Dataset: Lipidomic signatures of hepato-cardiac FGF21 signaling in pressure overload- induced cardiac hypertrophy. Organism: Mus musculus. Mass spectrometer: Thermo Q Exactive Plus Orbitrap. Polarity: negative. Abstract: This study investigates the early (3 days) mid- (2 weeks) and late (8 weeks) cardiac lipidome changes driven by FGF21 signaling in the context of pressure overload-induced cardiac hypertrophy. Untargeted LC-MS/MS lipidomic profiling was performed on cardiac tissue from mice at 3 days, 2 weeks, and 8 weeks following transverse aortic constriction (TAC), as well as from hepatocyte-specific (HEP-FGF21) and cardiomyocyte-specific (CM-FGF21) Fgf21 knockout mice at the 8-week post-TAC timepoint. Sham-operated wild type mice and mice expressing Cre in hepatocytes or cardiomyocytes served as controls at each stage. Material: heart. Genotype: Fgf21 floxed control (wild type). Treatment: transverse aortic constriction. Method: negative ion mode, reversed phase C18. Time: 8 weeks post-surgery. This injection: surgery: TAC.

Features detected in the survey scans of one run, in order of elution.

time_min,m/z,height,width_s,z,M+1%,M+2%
8.78,245.004,6.7e4,46,-,-,-
8.78,607.059,6.4e4,18,-,-,-
8.80,864.604,1.8e5,10,1,34,-
8.80,945.572,1.6e5,15,1,42,-
8.80,226.994,6.2e4,27,-,-,-
8.80,381.020,6.2e4,3,-,-,-
8.81,159.978,6.3e4,20,-,-,-
8.82,161.884,3.9e5,6,-,-,-
8.82,847.582,2.6e5,18,-,-,-
8.82,203.940,2.2e5,23,-,-,-
8.82,164.888,1.2e5,25,-,-,-
8.82,273.017,9.0e4,29,-,-,-
8.82,822.561,6.4e4,14,-,-,-
8.83,164.894,3.8e5,18,-,-,-
8.83,300.992,6.7e4,34,-,-,-
8.83,340.860,5.7e4,13,-,-,-
8.85,236.930,1.3e5,23,-,-,-
8.85,356.999,8.2e4,43,-,-,-
8.85,337.030,7.6e4,33,-,-,-
8.85,180.889,6.4e4,23,-,-,-
8.85,152.996,6.2e4,45,-,-,-
8.85,719.534,6.0e4,12,-,-,-
8.85,385.012,5.8e4,22,-,-,-
8.86,944.570,2.6e5,15,-,-,-
8.86,154.973,6.9e4,19,-,-,-
8.86,747.617,5.8e4,4,-,-,-
8.87,979.522,3.0e5,15,-,-,-
8.87,820.564,2.6e5,14,-,-,-
8.87,200.939,2.3e5,23,-,-,-
8.87,978.523,1.8e5,15,-,-,-
8.87,778.540,1.4e5,11,1,54,-
8.87,533.042,8.3e4,9,-,-,-
8.87,754.540,7.6e4,10,1,46,-
8.87,188.997,7.4e4,147,-,-,-
8.87,469.030,7.3e4,69,-,-,-
8.87,593.044,6.0e4,45,-,-,-
8.88,898.580,1.4e5,15,1,60,-
8.88,772.577,8.7e4,12,-,-,-
8.88,365.025,8.0e4,26,-,-,-
8.88,267.006,7.5e4,55,-,-,-
